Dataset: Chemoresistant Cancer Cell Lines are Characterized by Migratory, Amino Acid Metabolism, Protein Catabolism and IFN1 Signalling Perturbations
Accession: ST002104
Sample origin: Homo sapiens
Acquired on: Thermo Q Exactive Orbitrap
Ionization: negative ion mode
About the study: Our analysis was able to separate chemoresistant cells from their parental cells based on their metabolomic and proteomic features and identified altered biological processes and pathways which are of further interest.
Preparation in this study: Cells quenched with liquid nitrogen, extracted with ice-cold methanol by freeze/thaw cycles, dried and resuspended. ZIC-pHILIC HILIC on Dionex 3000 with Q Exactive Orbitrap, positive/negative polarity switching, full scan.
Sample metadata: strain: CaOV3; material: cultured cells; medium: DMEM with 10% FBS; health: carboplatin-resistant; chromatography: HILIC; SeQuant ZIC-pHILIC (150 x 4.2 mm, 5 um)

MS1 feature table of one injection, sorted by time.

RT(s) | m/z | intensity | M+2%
344 | 295.8656 | 5.5e5 | -
345 | 334.6568 | 4.3e6 | -
345 | 308.1148 | 9.2e5 | -
345 | 301.8138 | 9.0e5 | -
345 | 530.4534 | 8.1e5 | -
345 | 134.8544 | 7.6e5 | -
346 | 238.7560 | 4.5e6 | -
346 | 134.8792 | 5.7e5 | -
346 | 134.8565 | 5.6e5 | -
348 | 201.1801 | 8.5e5 | -
348 | 201.1238 | 7.4e5 | -
349 | 201.1129 | 7.2e5 | -
349 | 390.7466 | 6.3e5 | -
351 | 392.7444 | 6.7e5 | -
354 | 89.0241 | 3.5e6 | -
354 | 299.8158 | 8.6e5 | -
355 | 132.8571 | 6.4e5 | -
355 | 201.8816 | 5.8e5 | -
355 | 409.6540 | 5.6e5 | -
356 | 187.8391 | 2.5e6 | -
356 | 119.9513 | 8.7e5 | -
357 | 98.9335 | 1.1e6 | -
358 | 96.9353 | 2.2e6 | -
358 | 94.9803 | 1.0e6 | -
359 | 201.1803 | 1.4e6 | -
359 | 100.9853 | 8.5e5 | -
359 | 132.8845 | 5.7e5 | -
361 | 221.8452 | 4.3e6 | -
361 | 199.8834 | 6.5e5 | -
364 | 375.0299 | 8.4e5 | -
364 | 191.8349 | 1.3e6 | -
364 | 223.8429 | 7.9e5 | -
365 | 201.1237 | 1.3e6 | -
365 | 134.8754 | 8.4e5 | -
366 | 89.0241 | 3.1e6 | -
367 | 188.9857 | 1.1e6 | -
368 | 406.8161 | 5.9e5 | -
369 | 189.8369 | 3.1e6 | -
369 | 129.0654 | 7.0e5 | -
369 | 132.8779 | 6.5e5 | -
